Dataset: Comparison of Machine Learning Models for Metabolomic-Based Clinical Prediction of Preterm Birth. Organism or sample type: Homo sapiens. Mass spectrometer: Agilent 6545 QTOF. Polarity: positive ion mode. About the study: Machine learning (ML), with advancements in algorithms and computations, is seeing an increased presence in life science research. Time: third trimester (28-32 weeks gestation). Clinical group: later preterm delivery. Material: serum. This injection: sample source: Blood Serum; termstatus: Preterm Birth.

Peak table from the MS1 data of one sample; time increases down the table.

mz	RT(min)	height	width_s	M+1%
179.067	4.50	9.0e2	5	-
175.075	4.50	1.3e3	3	-
254.136	4.50	9.2e2	3	-
175.131	4.50	6.9e2	7	-
289.153	4.50	5.7e2	3	-
404.751	4.50	4.4e2	14	-
120.081	4.51	1.2e3	3	-
344.193	4.51	1.1e3	5	24
258.242	4.51	8.7e2	3	-
731.408	4.51	7.0e2	17	-
221.078	4.51	6.8e2	8	-
849.488	4.51	6.8e2	27	-
398.750	4.51	5.4e2	8	-
927.528	4.51	5.1e2	21	-
552.806	4.51	1.6e3	12	70
561.811	4.51	1.2e3	11	63
530.824	4.51	1.1e3	11	63
511.287	4.51	1.1e3	19	-
774.449	4.51	5.2e2	17	-
694.379	4.52	5.7e2	10	-
875.504	4.53	1.4e3	18	-
590.547	4.53	9.4e2	4	-
590.296	4.53	8.0e2	4	96
987.565	4.53	5.0e2	36	-
584.325	4.53	4.4e2	17	-
569.039	4.53	7.4e2	4	-
172.097	4.53	7.1e2	3	-
186.112	4.53	5.1e2	4	-
617.847	4.54	7.9e2	11	-
558.802	4.54	5.0e2	10	-
890.502	4.54	4.6e2	37	-
192.100	4.54	2.5e3	3	-
985.570	4.54	1.9e3	16	-
568.789	4.54	1.0e3	4	38
959.557	4.54	9.2e2	28	-
229.105	4.55	1.8e3	5	-
568.538	4.55	7.8e2	4	-
560.805	4.55	7.6e2	11	67
166.086	4.55	1.1e3	3	-
857.486	4.55	6.8e2	11	81
129.090	4.55	5.7e2	7	-
182.128	4.55	5.5e2	2	-
504.278	4.55	5.1e2	17	-
608.340	4.56	2.2e3	18	31
596.289	4.56	1.6e3	3	97
986.572	4.56	1.0e3	20	-
541.815	4.56	8.2e2	12	71
170.118	4.56	5.9e2	6	-
549.807	4.56	5.9e2	12	-
294.690	4.56	1.4e3	5	43
210.110	4.56	1.2e3	3	-
269.099	4.56	1.0e3	4	-
666.381	4.56	6.5e2	19	54
695.390	4.56	6.1e2	16	-
559.813	4.56	5.5e2	21	-
695.333	4.57	6.6e2	4	-
213.073	4.57	6.0e2	5	-
226.143	4.57	5.8e2	2	-
224.128	4.58	1.7e3	3	-
313.664	4.58	1.2e3	5	35
253.141	4.58	8.3e2	7	-
249.109	4.58	7.8e2	4	-
639.860	4.58	4.6e2	17	-
695.034	4.58	4.4e2	3	-
608.842	4.58	1.1e3	13	-
125.095	4.58	4.9e2	6	-
616.341	4.59	6.9e2	15	-
358.209	4.59	2.0e3	5	19
617.345	4.59	1.5e3	12	28
567.328	4.59	1.4e3	11	-
586.358	4.59	1.0e3	13	-
283.164	4.59	7.2e2	3	-
206.079	4.59	5.3e2	5	-
111.080	4.59	5.0e2	12	-
347.166	4.60	1.3e3	7	-
196.096	4.60	1.3e3	5	-
123.081	4.60	1.2e3	6	-
217.143	4.60	1.2e3	3	-
323.122	4.60	5.4e2	5	-
930.547	4.60	2.1e3	12	33
199.131	4.60	2.0e3	3	-
212.071	4.60	1.3e3	3	-
273.130	4.60	8.6e2	6	-
237.160	4.60	7.2e2	3	-
520.329	4.60	4.8e2	3	-
324.143	4.60	4.8e2	6	-
481.276	4.61	1.0e3	4	-
586.859	4.61	7.6e2	12	-
91.504	4.61	4.6e2	22	-
402.235	4.61	2.2e3	4	21
58.065	4.61	1.1e3	4	-
227.088	4.61	7.4e2	6	-
245.086	4.61	5.6e2	4	-
119.085	4.61	5.5e2	3	-
138.063	4.62	7.5e2	4	-
174.092	4.62	7.2e2	2	-
128.107	4.62	2.3e3	4	-
150.089	4.62	2.2e3	4	-
209.078	4.62	2.0e3	5	-
239.070	4.62	1.9e3	4	-
104.044	4.62	1.5e3	4	-
265.104	4.62	9.4e2	12	-
597.850	4.62	4.9e2	14	-
143.060	4.62	4.5e2	2	-
118.051	4.62	4.4e2	2	-
664.376	4.63	1.3e3	13	-
605.341	4.63	5.8e2	13	-
842.476	4.63	5.7e2	17	63
968.553	4.63	4.6e2	12	-
211.143	4.64	2.0e3	3	-
97.065	4.64	6.8e2	9	-
476.267	4.64	6.5e2	15	55
777.448	4.64	5.9e2	25	55
527.315	4.64	5.6e2	22	-
660.873	4.64	5.0e2	14	-
143.070	4.64	5.0e2	4	-
220.094	4.64	4.8e2	3	-
337.211	4.64	4.8e2	7	-
241.140	4.64	4.5e2	2	-
469.277	4.65	1.1e3	6	31
451.250	4.65	9.1e2	3	-
221.078	4.65	8.6e2	6	-
652.883	4.65	6.1e2	11	-
135.081	4.65	5.8e2	7	-
252.159	4.65	5.0e2	3	-
139.075	4.65	8.3e2	4	-
663.874	4.66	1.4e3	13	-
137.096	4.66	5.9e2	7	-
694.892	4.66	5.3e2	16	-
673.381	4.66	9.6e2	14	48
212.098	4.66	6.6e2	4	-
697.926	4.66	5.4e2	12	-
805.449	4.66	5.0e2	15	-
385.242	4.67	1.1e3	3	-
641.892	4.67	9.0e2	10	70
307.098	4.67	4.5e2	3	-
430.230	4.67	4.5e2	4	-
205.044	4.67	8.2e2	4	-
615.346	4.67	6.5e2	17	-
183.063	4.68	3.0e3	3	-
233.114	4.68	1.2e3	3	-
960.555	4.68	5.8e2	25	-
277.118	4.68	5.7e2	3	-
679.388	4.68	5.6e2	19	-
689.398	4.68	5.3e2	8	-
279.119	4.68	5.1e2	5	-
713.412	4.68	4.4e2	28	-
350.224	4.69	1.7e3	11	40
720.412	4.69	8.7e2	15	44
400.219	4.69	6.5e2	4	-
594.856	4.69	5.0e2	8	-
885.516	4.69	4.4e2	15	-
664.878	4.69	6.1e2	14	-
286.237	4.70	1.9e3	3	19
672.879	4.70	1.3e3	13	-
420.294	4.70	6.4e2	3	-
283.007	4.70	5.4e2	3	-
615.848	4.70	4.5e2	25	-
708.917	4.70	4.4e2	13	-
229.107	4.70	3.2e3	3	11
261.156	4.70	1.9e3	3	-
217.143	4.70	1.7e3	3	-
163.550	4.70	1.3e3	3	-
699.441	4.70	1.1e3	13	45
127.074	4.70	8.1e2	6	-
671.875	4.70	7.0e2	10	79
670.881	4.70	6.9e2	13	-
369.198	4.70	6.7e2	12	-
143.036	4.70	6.1e2	4	-
289.101	4.70	5.7e2	2	-
244.084	4.70	5.5e2	4	-
291.081	4.70	5.5e2	4	-
137.054	4.70	5.1e2	4	-
285.005	4.70	4.8e2	3	-
716.408	4.70	4.5e2	16	-
298.127	4.70	4.4e2	2	-
719.409	4.71	1.9e3	17	67
283.151	4.71	1.9e3	6	-
622.355	4.71	1.1e3	20	49
250.143	4.71	9.3e2	3	-
169.086	4.71	9.3e2	4	-
697.424	4.71	7.8e2	13	-
782.944	4.71	7.7e2	14	-
112.533	4.71	5.8e2	3	-
143.117	4.71	5.4e2	3	-
238.112	4.71	5.3e2	13	-
239.178	4.71	4.3e2	3	-
728.413	4.71	1.7e3	10	69
531.801	4.71	8.7e2	9	61
727.410	4.71	8.5e2	12	66
189.052	4.71	7.8e2	4	-
750.928	4.71	6.0e2	11	-
587.836	4.71	5.6e2	13	-
774.942	4.72	1.4e3	10	-
211.131	4.72	8.4e2	4	-
304.180	4.72	8.3e2	7	-
223.111	4.72	4.8e2	3	-
953.543	4.72	4.5e2	16	-
783.947	4.72	1.4e3	11	45
783.444	4.72	7.5e2	11	-
357.117	4.72	6.8e2	3	-
805.960	4.72	6.0e2	15	-
679.885	4.72	5.9e2	12	103
91.054	4.72	4.9e2	4	-
776.451	4.72	4.9e2	28	-
752.958	4.72	4.7e2	12	-
716.909	4.72	4.4e2	7	-
103.054	4.73	1.9e3	3	-
238.180	4.73	1.5e3	4	-
587.336	4.73	1.0e3	11	39
750.426	4.73	7.4e2	15	-
734.422	4.73	6.0e2	17	-
888.516	4.73	4.8e2	33	58
502.309	4.73	4.4e2	5	-
194.115	4.74	2.5e3	6	14
219.099	4.74	1.3e3	3	-
861.494	4.74	8.0e2	16	79
172.133	4.74	5.2e2	3	-
726.415	4.74	7.1e2	15	82
705.416	4.74	5.4e2	7	-
677.398	4.75	3.2e3	12	40
251.125	4.75	2.6e3	12	-
945.565	4.75	2.1e3	15	-
839.982	4.75	1.2e3	10	-
279.096	4.75	9.8e2	3	-
216.099	4.75	9.5e2	3	-
806.461	4.75	7.4e2	15	-
782.450	4.75	6.7e2	18	-
281.097	4.75	4.7e2	7	-
916.517	4.75	4.6e2	15	-
168.138	4.75	2.2e3	3	-
775.444	4.75	1.5e3	11	56
784.449	4.75	1.3e3	10	26
657.840	4.76	1.8e3	4	-
830.978	4.76	1.1e3	12	-
658.342	4.76	7.0e2	5	-
764.446	4.76	5.6e2	12	-
236.125	4.76	5.5e2	3	-
735.921	4.76	5.3e2	15	-
753.456	4.76	4.9e2	12	-
405.759	4.76	1.4e3	12	-
427.740	4.76	1.0e3	9	-
657.588	4.76	1.0e3	5	125
414.235	4.76	9.7e2	21	-
416.750	4.76	7.1e2	10	85
289.160	4.76	5.6e2	13	-
845.490	4.76	5.5e2	22	-
218.115	4.77	1.4e3	3	-
592.345	4.77	1.1e3	12	51
329.156	4.77	1.1e3	6	-
917.528	4.77	7.2e2	16	-
790.953	4.77	6.8e2	13	51
810.507	4.77	5.0e2	8	-
253.140	4.77	1.2e3	8	-
789.464	4.77	1.1e3	16	-
830.477	4.78	1.7e3	13	56
642.869	4.78	9.1e2	10	78
406.260	4.78	7.4e2	11	-
122.096	4.78	4.7e2	7	-
576.351	4.78	4.5e2	16	-
239.088	4.79	2.9e3	3	12
121.088	4.79	2.1e3	3	-
895.015	4.79	1.2e3	11	-
126.593	4.79	8.9e2	3	-
256.123	4.79	5.0e2	5	-
495.275	4.79	4.6e2	4	-
209.114	4.79	2.2e3	5	-
839.481	4.79	1.4e3	12	51
886.010	4.80	1.1e3	11	75
391.192	4.80	1.1e3	6	-
781.950	4.80	6.0e2	15	-
234.148	4.80	5.8e2	3	-
846.989	4.80	5.7e2	14	-
428.244	4.80	4.8e2	13	-
261.068	4.80	4.6e2	2	-
581.340	4.80	4.6e2	7	-
895.516	4.80	1.2e3	11	36
896.017	4.80	6.3e2	11	68
211.143	4.81	1.9e3	3	-
161.057	4.81	1.4e3	3	-
685.102	4.81	1.3e3	4	-
638.383	4.81	5.6e2	25	-
684.852	4.81	8.8e2	4	122
424.732	4.81	5.5e2	13	-
917.028	4.81	5.5e2	14	-
446.294	4.82	2.7e3	3	22
165.089	4.82	2.1e3	3	-
838.479	4.82	8.9e2	14	71
429.268	4.82	6.7e2	3	-
260.138	4.82	5.5e2	3	-
197.116	4.82	5.5e2	6	-
790.457	4.82	5.4e2	19	-
901.523	4.82	5.0e2	25	-
110.059	4.82	4.7e2	3	-
827.476	4.82	4.5e2	18	-
272.185	4.82	2.7e3	3	17
580.345	4.82	1.3e3	8	50
475.324	4.82	6.9e2	3	-
242.211	4.82	5.4e2	3	-
613.339	4.83	1.8e3	3	32
886.512	4.83	1.2e3	13	-
698.405	4.83	9.6e2	14	82
951.050	4.83	9.5e2	11	36
685.603	4.83	7.9e2	3	-
894.013	4.83	7.4e2	15	89
949.549	4.83	6.4e2	17	-
791.457	4.83	6.2e2	16	-
95.086	4.83	5.5e2	5	-
219.060	4.83	4.8e2	3	-
613.376	4.83	4.8e2	11	-
234.111	4.83	4.7e2	3	-
957.573	4.83	2.8e3	17	51
594.343	4.83	2.0e3	15	-
318.164	4.83	1.5e3	4	28
472.283	4.83	9.6e2	12	-
733.423	4.83	6.8e2	24	-
180.045	4.83	5.5e2	4	-
973.063	4.83	4.8e2	16	-
788.466	4.84	1.9e3	15	-
191.068	4.84	1.9e3	4	-
941.544	4.84	1.2e3	14	91
123.081	4.84	1.1e3	5	-
483.776	4.84	8.7e2	12	-
455.261	4.84	8.3e2	3	-
753.938	4.84	7.4e2	11	55
902.523	4.84	6.2e2	16	50
127.539	4.84	5.4e2	3	-
233.114	4.84	5.0e2	7	-
539.666	4.84	4.8e2	9	-
151.074	4.84	4.8e2	3	-
538.808	4.85	1.9e3	15	-
297.180	4.85	1.7e3	3	-
516.827	4.85	1.2e3	11	-
887.516	4.85	5.8e2	22	-
224.126	4.85	5.7e2	3	-
203.067	4.85	5.7e2	5	-
724.441	4.85	4.5e2	12	-
461.292	4.85	1.2e3	12	66
950.549	4.85	1.2e3	11	57
225.109	4.86	3.0e3	6	11
247.054	4.86	8.1e2	5	-
201.112	4.86	6.3e2	6	-
273.129	4.86	5.3e2	3	-
950.046	4.86	5.2e2	14	-
480.266	4.86	5.0e2	14	-
591.336	4.86	4.4e2	16	-
207.099	4.86	2.2e3	4	-
483.275	4.86	1.4e3	15	29
317.156	4.86	1.2e3	6	-
997.580	4.86	9.7e2	12	-
942.547	4.86	8.5e2	14	-
754.439	4.86	8.0e2	11	-
517.328	4.86	6.7e2	13	-
809.973	4.86	6.6e2	11	-
837.483	4.86	6.2e2	17	94
98.975	4.86	5.0e2	3	-
650.734	4.86	4.9e2	9	-
654.382	4.86	4.6e2	34	-
525.302	4.87	9.8e2	17	-
893.518	4.87	6.8e2	15	-
124.533	4.87	5.5e2	4	-
543.313	4.87	5.2e2	21	-
535.800	4.87	4.9e2	13	-
946.561	4.87	4.6e2	17	-
576.689	4.87	4.5e2	9	-
902.020	4.87	6.1e2	10	-
98.044	4.87	6.0e2	4	-
860.512	4.87	4.7e2	24	-
583.351	4.88	6.5e2	17	-
704.418	4.88	5.8e2	15	-
626.373	4.88	5.3e2	23	-
244.123	4.88	4.4e2	6	-
372.225	4.88	1.3e3	3	-
893.018	4.88	5.4e2	17	-
692.409	4.88	5.2e2	11	-
539.312	4.89	1.3e3	13	-
997.079	4.89	7.5e2	10	90
472.785	4.89	5.9e2	14	-
948.550	4.89	5.7e2	19	99
687.757	4.89	4.9e2	10	67
315.134	4.89	4.7e2	4	-
181.084	4.90	1.9e3	7	-
847.508	4.90	1.8e3	18	-
140.107	4.90	1.6e3	4	-
162.089	4.90	1.1e3	3	-
809.472	4.90	8.6e2	11	-
627.894	4.90	7.5e2	14	-
956.557	4.90	4.8e2	28	-
153.055	4.90	1.4e3	4	-
899.533	4.90	1.2e3	14	73
703.413	4.90	1.1e3	10	-
167.106	4.90	4.8e2	9	-
998.582	4.91	5.0e2	17	-
268.151	4.91	4.7e2	5	-
227.088	4.91	4.7e2	12	-
483.287	4.91	1.2e3	2	-
595.346	4.91	5.7e2	17	-
687.418	4.91	5.3e2	13	-
657.386	4.91	4.9e2	7	-
527.817	4.92	6.8e2	16	89
